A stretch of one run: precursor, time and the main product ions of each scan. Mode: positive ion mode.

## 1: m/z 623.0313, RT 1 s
269.9241 ... 4 | 289.9313 ... 6 | 329.9481 ... 4 | 331.9451 ... 10 | 351.9517 ... 8 | 353.9483 ... 4 | 393.9643 ... 20 | 413.9707 ... 13 | 415.9664 ... 11 | 455.9832 ... 17 | 457.9800 ... 6 | 475.9898 ... 21 | 477.9861 ... 34 | 478.9856 ... 4 | 540.0041 ... 92 | 541.0066 ... 10 | 558.0157 ... 29 | 623.0312 ... 100

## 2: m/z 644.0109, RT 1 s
288.9124 ... 2 | 309.1437 ... 2 | 323.1880 ... 3 | 325.2045 ... 32 | 326.2107 ... 8 | 327.2198 ... 100 | 328.2224 ... 22 | 329.2323 ... 3 | 339.1839 ... 39 | 340.1881 ... 5 | 341.1994 ... 31 | 342.2042 ... 10 | 355.1804 ... 4 | 357.1928 ... 2 | 582.0146 ... 2 | 602.0223 ... 14 | 622.0347 ... 5 | 644.0108 ... 33

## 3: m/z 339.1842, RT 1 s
93.0427 ... 4 | 107.0589 ... 6 | 119.0582 ... 5 | 169.0825 ... 4 | 220.9276 ... 4 | 339.1856 ... 100

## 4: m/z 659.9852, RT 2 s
325.2029 ... 13 | 327.2186 ... 27 | 328.2249 ... 6 | 339.1835 ... 57 | 340.1909 ... 13 | 341.2003 ... 100 | 342.2028 ... 37 | 343.2151 ... 14 | 345.2298 ... 4 | 353.1987 ... 5 | 355.1814 ... 24 | 355.2165 ... 9 | 356.1822 ... 10 | 357.1901 ... 7 | 357.2283 ... 4 | 358.1976 ... 5 | 359.2136 ... 4 | 602.0309 ... 7

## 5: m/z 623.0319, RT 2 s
269.9256 ... 4 | 289.9323 ... 5 | 291.9277 ... 4 | 331.9447 ... 10 | 351.9518 ... 8 | 373.9570 ... 4 | 393.9645 ... 19 | 413.9709 ... 12 | 415.9671 ... 10 | 455.9839 ... 18 | 457.9787 ... 5 | 475.9904 ... 21 | 477.9857 ... 34 | 478.9851 ... 4 | 540.0042 ... 86 | 541.0070 ... 10 | 558.0153 ... 27 | 623.0315 ... 100

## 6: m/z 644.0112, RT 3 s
214.9046 ... 2 | 325.2029 ... 49 | 326.2108 ... 13 | 327.2195 ... 100 | 328.2247 ... 24 | 329.1923 ... 3 | 337.1660 ... 4 | 339.1835 ... 50 | 340.1869 ... 9 | 341.2005 ... 40 | 342.2060 ... 11 | 387.1686 ... 3 | 407.1751 ... 2 | 562.0236 ... 3 | 602.0192 ... 19 | 603.0394 ... 3 | 622.0365 ... 2 | 644.0106 ... 54

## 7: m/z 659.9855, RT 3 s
325.2060 ... 7 | 326.2109 ... 3 | 327.2211 ... 13 | 337.1674 ... 4 | 339.1837 ... 47 | 340.1877 ... 15 | 341.2001 ... 100 | 342.2042 ... 28 | 343.2151 ... 18 | 353.2027 ... 9 | 354.2035 ... 5 | 354.8865 ... 3 | 355.1814 ... 31 | 355.2181 ... 14 | 356.1840 ... 10 | 356.2194 ... 3 | 357.1932 ... 18 | 622.0301 ... 5

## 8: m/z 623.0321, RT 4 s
289.9323 ... 7 | 290.9167 ... 4 | 331.9448 ... 11 | 351.9521 ... 8 | 353.9486 ... 4 | 393.9649 ... 21 | 395.9600 ... 4 | 413.9708 ... 15 | 415.9666 ... 13 | 455.9827 ... 17 | 457.9805 ... 6 | 475.9906 ... 21 | 477.9858 ... 35 | 540.0041 ... 89 | 541.0078 ... 9 | 558.0152 ... 30 | 559.0189 ... 4 | 623.0314 ... 100

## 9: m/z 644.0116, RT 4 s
325.2047 ... 39 | 326.2086 ... 9 | 327.2208 ... 100 | 328.2216 ... 23 | 329.2324 ... 4 | 337.1694 ... 2 | 339.1853 ... 40 | 340.1910 ... 13 | 341.2006 ... 29 | 342.2023 ... 8 | 343.1769 ... 2 | 343.2057 ... 2 | 389.9733 ... 2 | 404.8547 ... 2 | 602.0222 ... 8 | 603.0270 ... 2 | 622.0317 ... 4 | 644.0096 ... 32

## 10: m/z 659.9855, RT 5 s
301.1712 ... 3 | 325.2039 ... 5 | 327.2201 ... 16 | 328.2263 ... 4 | 331.1395 ... 3 | 339.1838 ... 47 | 340.1870 ... 13 | 341.1986 ... 100 | 342.2023 ... 27 | 343.1851 ... 4 | 343.2179 ... 13 | 353.2063 ... 7 | 354.2039 ... 3 | 355.1778 ... 37 | 355.2172 ... 14 | 356.1812 ... 10 | 357.1939 ... 10 | 622.0270 ... 5

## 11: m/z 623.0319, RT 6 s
125.9675 ... 4 | 287.9366 ... 4 | 289.9318 ... 6 | 331.9445 ... 10 | 351.9530 ... 7 | 353.9472 ... 4 | 393.9644 ... 20 | 395.9585 ... 4 | 413.9714 ... 13 | 415.9671 ... 12 | 455.9840 ... 17 | 457.9787 ... 6 | 475.9910 ... 19 | 477.9858 ... 32 | 540.0045 ... 84 | 541.0079 ... 9 | 558.0154 ... 28 | 623.0312 ... 100

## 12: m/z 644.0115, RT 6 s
119.0611 ... 4 | 323.1912 ... 4 | 325.2050 ... 51 | 326.2099 ... 8 | 327.2190 ... 100 | 328.2245 ... 19 | 329.2305 ... 6 | 337.1727 ... 4 | 338.1732 ... 4 | 339.1848 ... 57 | 340.1907 ... 15 | 341.2003 ... 52 | 342.2056 ... 9 | 343.2118 ... 6 | 355.1822 ... 7 | 602.0171 ... 15 | 622.0279 ... 4 | 644.0103 ... 52

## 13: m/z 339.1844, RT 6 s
115.0304 ... 5 | 161.1098 ... 6 | 197.0955 ... 5 | 320.1669 ... 5 | 337.1632 ... 10 | 339.1852 ... 100

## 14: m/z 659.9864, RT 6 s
325.2053 ... 8 | 326.2030 ... 3 | 327.2214 ... 20 | 328.2283 ... 4 | 339.1841 ... 64 | 340.1889 ... 12 | 341.1995 ... 100 | 342.2042 ... 25 | 343.1764 ... 5 | 343.2125 ... 9 | 345.2281 ... 6 | 353.1978 ... 5 | 355.1808 ... 34 | 355.2189 ... 19 | 356.1870 ... 6 | 357.1969 ... 13 | 359.2082 ... 7 | 602.0253 ... 5

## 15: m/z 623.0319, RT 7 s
269.9254 ... 4 | 287.9368 ... 4 | 289.9335 ... 5 | 331.9449 ... 10 | 351.9529 ... 8 | 353.9473 ... 4 | 373.9582 ... 4 | 393.9644 ... 19 | 413.9716 ... 11 | 415.9670 ... 10 | 455.9829 ... 16 | 457.9801 ... 5 | 475.9903 ... 20 | 477.9861 ... 31 | 540.0046 ... 83 | 541.0075 ... 8 | 558.0150 ... 29 | 623.0320 ... 100

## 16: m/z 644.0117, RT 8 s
325.2039 ... 47 | 326.2102 ... 10 | 327.1829 ... 6 | 327.2204 ... 100 | 328.2227 ... 28 | 329.1679 ... 3 | 329.2408 ... 4 | 339.1844 ... 53 | 340.1849 ... 13 | 341.2000 ... 54 | 342.2000 ... 9 | 343.2095 ... 8 | 436.9292 ... 3 | 582.0191 ... 6 | 602.0190 ... 15 | 603.0312 ... 3 | 622.0244 ... 5 | 644.0083 ... 48

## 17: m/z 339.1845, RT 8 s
98.9582 ... 5 | 119.0618 ... 6 | 159.0988 ... 8 | 191.0473 ... 5 | 199.1283 ... 6 | 232.9097 ... 5 | 253.0698 ... 5 | 255.2027 ... 5 | 256.9652 ... 8 | 275.1386 ... 6 | 331.1997 ... 5 | 337.1705 ... 10 | 339.1832 ... 100

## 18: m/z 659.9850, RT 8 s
90.9490 ... 3 | 325.2038 ... 5 | 327.2232 ... 15 | 339.1861 ... 51 | 340.1874 ... 22 | 341.2000 ... 100 | 342.2043 ... 24 | 343.2123 ... 11 | 344.2177 ... 4 | 345.2379 ... 5 | 353.1970 ... 3 | 354.2058 ... 5 | 355.1797 ... 34 | 356.1841 ... 6 | 356.2224 ... 4 | 357.1989 ... 11 | 359.2093 ... 3 | 622.0258 ... 4

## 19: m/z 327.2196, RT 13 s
138.9493 ... 15 | 162.9741 ... 9 | 165.9822 ... 7 | 172.9598 ... 15 | 182.9431 ... 29 | 183.9449 ... 13 | 190.9697 ... 37 | 192.9708 ... 7 | 200.9564 ... 29 | 201.9559 ... 16 | 202.9562 ... 10 | 208.9373 ... 9 | 218.9689 ... 100 | 219.9682 ... 28 | 220.9624 ... 12 | 226.9527 ... 7 | 240.9392 ... 13 | 258.9551 ... 14

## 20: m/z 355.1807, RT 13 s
162.9738 ... 12 | 174.9127 ... 9 | 182.9443 ... 41 | 183.9449 ... 13 | 184.9419 ... 10 | 190.9729 ... 17 | 192.9667 ... 9 | 200.9572 ... 44 | 201.9597 ... 19 | 202.9563 ... 9 | 208.9360 ... 13 | 210.9377 ... 19 | 212.9346 ... 8 | 218.9679 ... 100 | 219.9684 ... 28 | 220.9655 ... 28 | 260.9504 ... 10 | 355.1808 ... 20

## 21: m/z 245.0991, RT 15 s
118.0979 ... 7 | 137.0483 ... 29 | 150.0569 ... 19 | 151.0652 ... 8 | 155.0605 ... 9 | 163.0664 ... 7 | 168.0701 ... 7 | 183.0584 ... 6 | 184.0655 ... 24 | 185.0729 ... 8 | 186.0817 ... 100 | 187.0844 ... 6 | 198.0626 ... 7 | 199.0542 ... 6 | 199.0903 ... 8 | 209.0760 ... 12 | 230.0750 ... 30 | 245.0994 ... 46

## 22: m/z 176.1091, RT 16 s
69.0126 ... 3 | 75.0131 ... 4 | 82.0345 ... 4 | 83.0446 ... 17 | 84.0485 ... 3 | 84.9993 ... 22 | 92.8721 ... 7 | 98.0693 ... 27 | 99.0707 ... 3 | 114.0661 ... 26 | 117.0288 ... 5 | 127.0403 ... 9 | 128.0827 ... 20 | 129.0863 ... 4 | 142.0636 ... 17 | 152.9969 ... 3 | 174.0937 ... 100 | 176.1097 ... 18

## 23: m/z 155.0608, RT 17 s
68.0189 ... 3 | 95.0330 ... 21 | 96.0363 ... 1 | 109.0505 ... 100 | 110.0582 ... 64 | 111.0637 ... 6 | 137.0488 ... 10 | 138.0504 ... 1 | 155.0607 ... 39

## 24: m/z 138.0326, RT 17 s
65.0076 ... 7 | 66.0030 ... 1 | 78.0040 ... 13 | 79.0132 ... 6 | 80.0204 ... 4 | 82.0095 ... 1 | 92.0217 ... 36 | 93.0296 ... 15 | 94.0378 ... 49 | 95.0421 ... 4 | 96.0177 ... 10 | 110.0092 ... 1 | 110.0346 ... 14 | 119.0098 ... 2 | 120.0215 ... 1 | 125.0227 ... 3 | 136.0166 ... 6 | 138.0327 ... 100

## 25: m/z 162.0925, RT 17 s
70.9812 ... 2 | 84.9983 ... 4 | 86.0697 ... 2 | 101.0337 ... 4 | 102.0654 ... 28 | 103.0128 ... 8 | 103.0656 ... 2 | 103.9833 ... 2 | 115.0274 ... 7 | 116.0302 ... 2 | 116.0828 ... 5 | 117.0285 ... 2 | 130.0450 ... 2 | 144.0579 ... 6 | 160.0751 ... 4 | 162.0922 ... 100

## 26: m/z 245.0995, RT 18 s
137.0483 ... 27 | 138.0556 ... 5 | 150.0576 ... 18 | 151.0648 ... 10 | 153.0455 ... 7 | 155.0615 ... 8 | 163.0670 ... 11 | 166.0546 ... 6 | 168.0702 ... 5 | 183.0594 ... 7 | 184.0654 ... 26 | 185.0734 ... 6 | 186.0818 ... 100 | 187.0849 ... 11 | 199.0566 ... 6 | 209.0759 ... 10 | 230.0753 ... 31 | 245.0992 ... 44

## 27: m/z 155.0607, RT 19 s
68.0181 ... 4 | 95.0330 ... 23 | 96.0168 ... 2 | 96.0371 ... 1 | 109.0504 ... 100 | 110.0582 ... 59 | 111.0636 ... 9 | 137.0486 ... 10 | 138.0495 ... 1 | 155.0607 ... 35

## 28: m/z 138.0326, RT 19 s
67.0235 ... 3 | 78.0043 ... 12 | 79.0136 ... 4 | 80.0197 ... 2 | 91.0273 ... 2 | 92.0219 ... 38 | 93.0296 ... 28 | 94.0378 ... 54 | 95.0441 ... 2 | 96.0170 ... 15 | 97.0218 ... 2 | 110.0097 ... 3 | 110.0347 ... 11 | 119.0099 ... 2 | 125.0259 ... 2 | 136.0160 ... 4 | 138.0332 ... 100

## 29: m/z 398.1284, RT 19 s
119.0263 ... 3 | 135.0209 ... 6 | 146.0377 ... 8 | 148.0320 ... 9 | 162.0355 ... 46 | 163.0371 ... 7 | 164.0505 ... 100 | 165.0544 ... 9 | 175.0186 ... 3 | 176.0530 ... 10 | 177.0597 ... 9 | 190.0313 ... 11 | 325.1093 ... 13 | 339.1860 ... 3 | 352.0756 ... 4 | 353.1020 ... 4 | 354.1100 ... 3 | 381.0963 ... 7

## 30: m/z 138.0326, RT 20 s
65.0079 ... 2 | 78.0054 ... 14 | 79.0135 ... 6 | 92.0222 ... 39 | 93.0289 ... 23 | 94.0377 ... 39 | 95.0222 ... 2 | 95.0410 ... 3 | 96.0185 ... 4 | 110.0350 ... 13 | 119.0101 ... 2 | 121.0665 ... 2 | 125.0254 ... 5 | 127.0282 ... 1 | 136.0191 ... 2 | 138.0325 ... 100

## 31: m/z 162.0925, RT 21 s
84.9314 ... 8 | 102.0651 ... 16 | 103.0135 ... 6 | 103.0669 ... 5 | 144.0556 ... 6 | 162.0921 ... 100

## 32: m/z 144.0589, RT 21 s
77.0086 ... 5 | 78.0166 ... 5 | 84.9263 ... 3 | 91.0266 ... 4 | 102.0183 ... 5 | 103.0291 ... 8 | 115.0298 ... 25 | 116.0370 ... 3 | 117.0354 ... 9 | 121.9965 ... 3 | 123.9923 ... 6 | 128.0254 ... 17 | 129.0305 ... 7 | 129.0566 ... 3 | 142.0441 ... 11 | 144.0583 ... 100

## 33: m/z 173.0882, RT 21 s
80.9626 ... 2 | 83.0445 ... 2 | 90.8749 ... 5 | 103.0281 ... 2 | 103.9837 ... 2 | 114.0687 ... 2 | 115.0285 ... 3 | 117.0437 ... 4 | 127.0351 ... 2 | 128.0276 ... 4 | 128.0834 ... 3 | 129.0338 ... 2 | 131.9819 ... 2 | 143.0514 ... 10 | 144.0589 ... 100 | 145.0628 ... 9 | 155.0403 ... 2 | 158.0633 ... 2

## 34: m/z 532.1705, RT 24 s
146.0378 ... 8 | 162.0350 ... 33 | 164.0511 ... 100 | 165.0558 ... 10 | 172.0209 ... 4 | 176.0521 ... 23 | 177.0588 ... 8 | 190.0314 ... 4 | 219.0604 ... 4 | 324.0763 ... 3 | 325.1092 ... 21 | 326.1149 ... 5 | 341.1038 ... 6 | 352.0712 ... 8 | 353.1048 ... 14 | 381.1014 ... 34 | 382.1030 ... 5 | 532.1711 ... 6

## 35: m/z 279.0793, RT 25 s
92.0219 ... 29 | 93.0282 ... 3 | 95.0331 ... 6 | 108.0188 ... 65 | 109.0225 ... 5 | 122.0472 ... 9 | 123.0555 ... 3 | 124.0633 ... 100 | 125.0491 ... 3 | 125.0648 ... 8 | 155.9907 ... 51 | 186.0151 ... 36 | 187.0180 ... 3 | 204.0274 ... 54 | 205.0296 ... 5 | 213.0975 ... 23 | 214.1005 ... 4 | 279.0796 ... 14

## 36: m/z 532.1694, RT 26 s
146.0384 ... 9 | 147.0257 ... 5 | 162.0345 ... 39 | 163.0366 ... 5 | 164.0504 ... 100 | 165.0533 ... 8 | 175.0235 ... 7 | 176.0518 ... 21 | 177.0596 ... 15 | 190.0312 ... 12 | 219.0582 ... 5 | 325.1098 ... 21 | 341.1075 ... 6 | 352.0738 ... 7 | 353.1050 ... 11 | 381.1007 ... 42 | 382.1100 ... 6 | 532.1653 ... 8

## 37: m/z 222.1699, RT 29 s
79.0261 ... 11 | 81.0407 ... 20 | 91.0265 ... 18 | 93.0423 ... 21 | 95.0582 ... 21 | 96.0511 ... 7 | 97.9420 ... 7 | 105.0425 ... 16 | 109.0728 ... 11 | 112.0496 ... 15 | 119.0621 ... 7 | 122.0724 ... 9 | 124.0897 ... 7 | 128.1228 ... 20 | 143.0508 ... 9 | 157.0803 ... 7 | 176.9588 ... 7 | 222.1692 ... 100

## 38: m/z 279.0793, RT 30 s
84.9324 ... 7 | 92.0215 ... 39 | 95.0330 ... 10 | 108.0189 ... 65 | 109.0216 ... 9 | 117.0424 ... 5 | 122.0462 ... 7 | 123.0218 ... 8 | 123.0537 ... 6 | 124.0625 ... 100 | 155.9905 ... 58 | 157.9864 ... 6 | 186.0149 ... 31 | 204.0274 ... 44 | 205.0308 ... 6 | 205.0821 ... 9 | 213.0980 ... 22 | 279.0782 ... 13

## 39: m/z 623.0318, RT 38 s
289.9325 ... 5 | 331.9445 ... 10 | 351.9513 ... 7 | 353.9482 ... 4 | 393.9641 ... 18 | 413.9713 ... 12 | 415.9676 ... 12 | 455.9838 ... 17 | 457.9802 ... 5 | 475.9905 ... 19 | 477.9856 ... 32 | 478.9830 ... 4 | 540.0044 ... 86 | 541.0065 ... 11 | 558.0156 ... 27 | 623.0317 ... 100

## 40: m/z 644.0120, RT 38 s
291.1573 ... 5 | 324.1934 ... 5 | 325.2034 ... 42 | 326.2112 ... 12 | 327.2210 ... 100 | 328.2222 ... 31 | 329.2210 ... 9 | 337.1772 ... 7 | 339.1855 ... 50 | 340.1874 ... 21 | 341.1996 ... 32 | 342.2024 ... 21 | 343.2094 ... 5 | 355.1778 ... 5 | 414.9524 ... 5 | 582.0247 ... 7 | 602.0280 ... 18 | 644.0082 ... 66

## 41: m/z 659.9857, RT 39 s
325.2053 ... 15 | 326.2044 ... 8 | 327.2182 ... 17 | 339.1857 ... 54 | 340.1942 ... 14 | 341.2016 ... 100 | 342.2036 ... 16 | 343.1758 ... 11 | 343.2177 ... 12 | 345.2295 ... 8 | 354.2038 ... 7 | 355.1815 ... 32 | 355.2154 ... 18 | 356.1827 ... 9 | 356.2125 ... 7 | 357.1976 ... 8 | 359.2135 ... 7 | 360.2192 ... 7

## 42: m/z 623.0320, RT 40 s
269.9261 ... 5 | 289.9313 ... 6 | 290.9170 ... 4 | 331.9460 ... 11 | 351.9514 ... 8 | 353.9455 ... 4 | 393.9648 ... 18 | 413.9715 ... 12 | 415.9667 ... 11 | 455.9836 ... 18 | 457.9781 ... 6 | 475.9906 ... 20 | 477.9855 ... 32 | 540.0044 ... 87 | 541.0058 ... 9 | 558.0144 ... 29 | 623.0316 ... 100

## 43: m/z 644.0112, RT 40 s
324.1937 ... 6 | 325.1684 ... 5 | 325.2040 ... 57 | 326.2054 ... 10 | 327.2211 ... 100 | 328.2207 ... 28 | 329.2311 ... 6 | 331.1768 ... 6 | 339.1817 ... 58 | 340.1874 ... 14 | 341.2003 ... 46 | 342.2074 ... 7 | 343.2110 ... 8 | 365.8524 ... 5 | 477.9590 ... 5 | 505.1312 ... 6 | 602.0229 ... 16 | 644.0150 ... 66

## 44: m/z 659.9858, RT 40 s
325.1975 ... 4 | 326.2058 ... 8 | 327.2206 ... 16 | 339.1863 ... 42 | 340.1864 ... 25 | 341.2010 ... 100 | 341.2454 ... 6 | 342.2025 ... 30 | 343.2164 ... 17 | 344.2199 ... 8 | 345.2324 ... 8 | 353.2010 ... 14 | 355.1803 ... 35 | 356.1910 ... 10 | 357.1945 ... 17 | 357.2321 ... 9 | 602.0276 ... 14 | 622.0187 ... 5

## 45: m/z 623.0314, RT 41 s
287.9364 ... 4 | 289.9314 ... 6 | 331.9449 ... 10 | 351.9511 ... 8 | 353.9481 ... 4 | 393.9628 ... 17 | 413.9722 ... 11 | 415.9671 ... 11 | 455.9831 ... 18 | 457.9779 ... 5 | 475.9901 ... 19 | 477.9867 ... 30 | 478.9833 ... 4 | 540.0038 ... 81 | 541.0068 ... 10 | 558.0147 ... 28 | 623.0315 ... 100

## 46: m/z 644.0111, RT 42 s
226.9393 ... 4 | 325.2057 ... 37 | 326.2128 ... 9 | 327.1841 ... 4 | 327.2210 ... 100 | 328.2237 ... 22 | 329.2290 ... 5 | 338.1726 ... 5 | 339.1856 ... 45 | 340.1873 ... 15 | 341.2012 ... 54 | 342.2061 ... 11 | 343.1817 ... 4 | 343.2034 ... 6 | 602.0245 ... 20 | 603.0160 ... 6 | 622.0264 ... 9 | 644.0125 ... 58

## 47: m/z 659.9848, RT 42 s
325.2041 ... 13 | 327.2194 ... 12 | 339.1845 ... 50 | 340.1874 ... 22 | 341.1993 ... 100 | 342.2033 ... 13 | 343.2124 ... 8 | 345.2312 ... 6 | 353.1703 ... 5 | 353.2018 ... 6 | 354.1986 ... 3 | 355.1817 ... 31 | 356.1849 ... 12 | 357.1624 ... 3 | 357.1938 ... 13 | 359.2129 ... 10 | 480.9789 ... 3 | 602.0214 ... 5

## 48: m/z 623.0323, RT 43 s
269.9239 ... 4 | 289.9327 ... 6 | 329.9474 ... 4 | 331.9447 ... 11 | 351.9525 ... 6 | 373.9578 ... 4 | 393.9644 ... 19 | 413.9710 ... 13 | 415.9664 ... 11 | 455.9830 ... 18 | 457.9792 ... 5 | 475.9896 ... 19 | 477.9861 ... 34 | 478.9868 ... 4 | 540.0040 ... 85 | 541.0074 ... 8 | 558.0154 ... 29 | 623.0322 ... 100

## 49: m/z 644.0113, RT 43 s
325.2038 ... 38 | 326.2083 ... 10 | 327.2205 ... 100 | 328.2228 ... 13 | 329.1371 ... 4 | 339.1221 ... 3 | 339.1814 ... 39 | 340.1880 ... 9 | 341.2004 ... 39 | 342.2020 ... 4 | 343.2203 ... 3 | 355.1866 ... 6 | 357.1915 ... 4 | 504.9438 ... 3 | 514.8661 ... 3 | 602.0201 ... 17 | 622.0395 ... 5 | 644.0106 ... 44

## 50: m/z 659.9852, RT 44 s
288.9204 ... 5 | 325.2016 ... 10 | 327.2220 ... 27 | 328.2284 ... 5 | 339.1833 ... 51 | 340.1885 ... 22 | 341.1983 ... 100 | 342.2019 ... 30 | 343.2127 ... 12 | 345.2335 ... 13 | 353.1637 ... 6 | 353.1991 ... 7 | 355.1808 ... 43 | 355.2159 ... 12 | 356.2195 ... 7 | 357.1937 ... 14 | 357.2333 ... 5 | 602.0128 ... 5

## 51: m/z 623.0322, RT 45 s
289.9310 ... 6 | 290.9155 ... 4 | 291.9279 ... 4 | 331.9447 ... 11 | 351.9520 ... 6 | 353.9476 ... 5 | 393.9639 ... 16 | 413.9712 ... 13 | 415.9673 ... 12 | 455.9826 ... 16 | 457.9797 ... 5 | 475.9900 ... 19 | 477.9857 ... 31 | 540.0046 ... 83 | 541.0060 ... 9 | 558.0155 ... 28 | 623.0322 ... 100

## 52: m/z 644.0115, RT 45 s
288.9114 ... 3 | 309.1997 ... 4 | 325.2045 ... 45 | 326.2045 ... 8 | 327.1749 ... 4 | 327.2193 ... 100 | 328.2263 ... 24 | 329.2396 ... 6 | 339.1826 ... 37 | 340.1884 ... 15 | 341.2011 ... 46 | 342.2093 ... 3 | 343.2148 ... 8 | 345.2376 ... 4 | 602.0195 ... 19 | 603.0287 ... 4 | 622.0279 ... 5 | 644.0081 ... 51

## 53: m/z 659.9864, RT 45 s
325.2015 ... 7 | 326.2167 ... 7 | 327.2211 ... 14 | 339.1844 ... 43 | 340.1858 ... 23 | 341.1978 ... 100 | 342.2054 ... 29 | 343.2138 ... 14 | 344.2141 ... 5 | 345.2347 ... 6 | 353.1955 ... 5 | 354.1966 ... 5 | 355.1784 ... 37 | 355.2151 ... 14 | 356.1875 ... 7 | 356.2164 ... 11 | 357.1888 ... 6 | 359.2098 ... 11

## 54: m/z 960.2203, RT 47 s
226.9341 ... 2 | 325.2047 ... 6 | 337.1673 ... 10 | 339.1846 ... 100 | 339.2814 ... 2 | 340.1907 ... 15 | 341.1996 ... 87 | 342.2053 ... 15 | 343.1751 ... 2 | 343.2168 ... 8 | 344.2150 ... 3 | 357.1946 ... 5 | 622.0388 ... 3 | 635.9427 ... 3 | 644.0112 ... 65 | 645.0119 ... 9 | 702.9840 ... 2

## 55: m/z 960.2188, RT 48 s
337.1695 ... 9 | 339.1842 ... 100 | 340.1883 ... 26 | 341.1991 ... 93 | 342.2048 ... 24 | 343.1782 ... 3 | 343.2142 ... 6 | 345.2372 ... 2 | 355.1832 ... 3 | 357.1978 ... 5 | 358.1981 ... 3 | 359.2214 ... 3 | 375.2030 ... 3 | 389.1886 ... 4 | 620.8214 ... 2 | 622.0256 ... 4 | 644.0098 ... 79 | 645.0118 ... 13

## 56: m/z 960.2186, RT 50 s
81.9868 ... 2 | 156.9962 ... 3 | 325.2059 ... 8 | 337.1705 ... 12 | 338.1703 ... 2 | 339.1838 ... 100 | 340.1874 ... 21 | 341.2003 ... 86 | 342.2041 ... 17 | 343.2146 ... 7 | 344.2153 ... 3 | 357.1996 ... 5 | 524.4703 ... 2 | 644.0104 ... 89 | 645.0096 ... 11

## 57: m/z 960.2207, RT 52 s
325.2061 ... 4 | 326.2119 ... 2 | 337.1690 ... 11 | 338.1659 ... 3 | 339.1839 ... 100 | 340.1871 ... 32 | 341.2008 ... 96 | 342.2031 ... 16 | 343.2130 ... 5 | 644.0118 ... 77 | 645.0157 ... 12

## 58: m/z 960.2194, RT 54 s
90.9492 ... 2 | 204.2542 ... 2 | 327.2130 ... 2 | 337.1683 ... 15 | 338.1707 ... 5 | 339.1853 ... 100 | 340.1871 ... 28 | 341.1989 ... 81 | 342.2033 ... 13 | 343.2143 ... 6 | 355.1838 ... 3 | 357.1949 ... 8 | 644.0112 ... 60 | 645.0125 ... 10 | 816.5848 ... 2

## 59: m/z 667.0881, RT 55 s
80.9201 ... 4 | 284.9191 ... 3 | 325.1970 ... 3 | 327.2216 ... 6 | 328.2335 ... 5 | 339.1824 ... 21 | 349.1527 ... 3 | 353.1995 ... 47 | 354.2034 ... 7 | 355.1808 ... 28 | 355.2157 ... 29 | 361.2286 ... 5 | 371.1722 ... 4 | 523.1597 ... 3 | 602.0259 ... 9 | 622.0287 ... 100 | 623.0288 ... 14 | 624.0188 ... 3

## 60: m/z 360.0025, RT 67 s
119.0610 ... 44 | 131.0621 ... 56 | 133.0776 ... 100 | 135.0949 ... 46 | 145.0803 ... 50 | 147.0586 ... 44 | 147.0964 ... 56 | 157.0803 ... 51 | 159.0965 ... 50 | 169.0824 ... 48 | 183.0996 ... 46 | 185.1127 ... 58 | 199.1343 ... 36 | 211.1323 ... 33 | 215.1284 ... 33 | 253.1828 ... 46 | 299.1960 ... 48 | 357.1935 ... 73

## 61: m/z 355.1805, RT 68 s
90.9477 ... 6 | 129.0467 ... 5 | 137.0745 ... 5 | 145.0792 ... 6 | 173.1158 ... 5 | 175.0865 ... 5 | 184.9706 ... 5 | 195.1010 ... 6 | 271.1923 ... 5 | 353.1996 ... 15 | 355.1784 ... 100

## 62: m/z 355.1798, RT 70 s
90.9497 ... 6 | 109.0746 ... 6 | 119.0625 ... 6 | 125.0702 ... 5 | 145.0783 ... 6 | 147.0984 ... 11 | 151.0516 ... 5 | 157.0840 ... 7 | 159.0540 ... 8 | 175.0990 ... 5 | 195.1028 ... 6 | 274.8794 ... 5 | 312.1975 ... 5 | 353.1970 ... 19 | 355.1808 ... 100

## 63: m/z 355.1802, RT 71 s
90.9493 ... 5 | 105.0451 ... 10 | 131.0622 ... 8 | 133.0768 ... 5 | 143.0633 ... 6 | 159.0968 ... 6 | 171.0150 ... 6 | 173.1115 ... 6 | 181.1050 ... 6 | 187.0528 ... 6 | 211.0437 ... 5 | 250.9339 ... 5 | 297.1335 ... 5 | 312.9010 ... 5 | 353.1648 ... 9 | 353.1965 ... 18 | 355.1783 ... 100

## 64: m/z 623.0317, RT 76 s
289.9322 ... 6 | 290.9169 ... 5 | 331.9449 ... 10 | 351.9519 ... 7 | 353.9476 ... 4 | 393.9644 ... 20 | 395.9614 ... 4 | 413.9719 ... 12 | 415.9671 ... 11 | 455.9829 ... 18 | 457.9804 ... 5 | 475.9898 ... 19 | 477.9860 ... 32 | 540.0038 ... 84 | 541.0079 ... 10 | 558.0159 ... 28 | 559.0190 ... 4 | 623.0320 ... 100

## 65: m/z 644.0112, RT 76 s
325.2048 ... 29 | 326.2064 ... 4 | 327.2188 ... 100 | 328.2227 ... 30 | 329.2334 ... 6 | 337.1679 ... 4 | 339.1833 ... 46 | 340.1869 ... 13 | 341.2004 ... 51 | 342.2035 ... 7 | 343.1903 ... 4 | 343.2123 ... 7 | 353.1998 ... 6 | 355.1837 ... 5 | 500.0830 ... 4 | 602.0226 ... 12 | 622.0284 ... 6 | 644.0079 ... 44

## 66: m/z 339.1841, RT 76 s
131.0631 ... 7 | 133.0782 ... 7 | 144.9661 ... 8 | 151.0918 ... 5 | 189.1185 ... 6 | 218.8528 ... 6 | 337.1724 ... 12 | 339.1833 ... 100

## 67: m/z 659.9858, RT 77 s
327.2211 ... 25 | 329.2279 ... 4 | 339.1843 ... 55 | 340.1874 ... 11 | 341.1985 ... 100 | 342.2011 ... 33 | 343.2089 ... 21 | 344.2237 ... 4 | 345.2272 ... 7 | 353.1963 ... 7 | 355.1804 ... 37 | 356.1832 ... 11 | 356.2275 ... 5 | 357.1918 ... 18 | 358.2020 ... 6 | 359.2116 ... 13 | 361.2290 ... 4 | 602.0168 ... 4

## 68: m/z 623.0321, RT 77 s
269.9248 ... 4 | 289.9321 ... 6 | 331.9440 ... 9 | 351.9517 ... 7 | 353.9475 ... 4 | 393.9638 ... 19 | 395.9593 ... 4 | 413.9714 ... 12 | 415.9684 ... 12 | 455.9835 ... 17 | 457.9782 ... 5 | 475.9911 ... 17 | 477.9865 ... 32 | 540.0046 ... 82 | 541.0078 ... 11 | 558.0151 ... 26 | 559.0214 ... 4 | 623.0318 ... 100

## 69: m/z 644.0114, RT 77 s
324.1900 ... 3 | 325.2036 ... 45 | 326.2037 ... 13 | 327.2205 ... 100 | 328.2226 ... 29 | 329.2004 ... 4 | 329.2406 ... 3 | 339.1831 ... 52 | 340.1882 ... 17 | 341.2016 ... 40 | 342.1606 ... 3 | 342.2069 ... 5 | 361.2325 ... 3 | 449.0161 ... 3 | 518.0017 ... 3 | 582.0162 ... 5 | 602.0213 ... 25 | 644.0102 ... 52

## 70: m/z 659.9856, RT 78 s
325.2058 ... 11 | 327.2190 ... 22 | 339.1840 ... 41 | 340.1884 ... 18 | 341.2007 ... 100 | 342.2008 ... 18 | 343.1808 ... 5 | 343.2121 ... 10 | 344.2164 ... 7 | 345.2317 ... 7 | 353.1983 ... 6 | 355.1802 ... 24 | 355.2172 ... 19 | 357.1966 ... 15 | 358.1957 ... 6 | 359.2112 ... 8 | 602.0189 ... 7 | 622.0235 ... 4

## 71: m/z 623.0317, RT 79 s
289.9319 ... 6 | 290.9167 ... 4 | 329.9492 ... 4 | 331.9451 ... 11 | 351.9524 ... 8 | 353.9479 ... 4 | 393.9644 ... 21 | 413.9703 ... 13 | 415.9668 ... 11 | 455.9834 ... 17 | 457.9793 ... 6 | 475.9907 ... 20 | 477.9853 ... 33 | 540.0043 ... 85 | 541.0084 ... 9 | 558.0153 ... 29 | 623.0316 ... 100

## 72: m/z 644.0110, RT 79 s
323.1846 ... 7 | 325.2042 ... 38 | 326.2059 ... 9 | 327.2201 ... 100 | 328.2242 ... 21 | 329.2389 ... 9 | 339.1854 ... 53 | 340.1875 ... 7 | 341.1649 ... 5 | 341.1980 ... 41 | 342.2050 ... 11 | 359.1849 ... 4 | 373.1847 ... 3 | 477.9853 ... 4 | 582.0246 ... 4 | 602.0229 ... 16 | 603.0332 ... 4 | 644.0102 ... 55

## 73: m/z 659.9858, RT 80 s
325.2036 ... 6 | 327.2198 ... 27 | 328.2224 ... 6 | 339.1843 ... 50 | 340.1884 ... 17 | 341.1988 ... 100 | 342.2028 ... 26 | 343.2095 ... 20 | 344.2075 ... 5 | 345.2299 ... 10 | 353.1974 ... 5 | 355.1805 ... 27 | 356.1845 ... 10 | 357.1660 ... 6 | 357.1951 ... 9 | 358.2032 ... 5 | 359.2132 ... 9 | 622.0352 ... 3

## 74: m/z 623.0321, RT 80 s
269.9239 ... 4 | 289.9320 ... 6 | 290.9153 ... 4 | 331.9447 ... 11 | 351.9517 ... 6 | 353.9483 ... 5 | 393.9648 ... 20 | 395.9598 ... 4 | 413.9702 ... 11 | 415.9671 ... 13 | 455.9831 ... 17 | 457.9790 ... 5 | 475.9897 ... 20 | 477.9850 ... 35 | 540.0042 ... 86 | 541.0071 ... 10 | 558.0161 ... 28 | 623.0316 ... 100

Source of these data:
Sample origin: Sarcophyton glaucum
Acquired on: maXis
Study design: Extracts of soft corals collected around an island in Indonesia were profiled by LC-MS/MS for molecular networking of diterpenoids such as cembranes. Samples are individual coral colonies plus reference samples, with no experimental intervention.
This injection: material: soft coral, dried; extract: dichloromethane-methanol (1:1); method: C18 reverse phase, ESI positive, maXis; setting: marine, 5-30 m depth
Project: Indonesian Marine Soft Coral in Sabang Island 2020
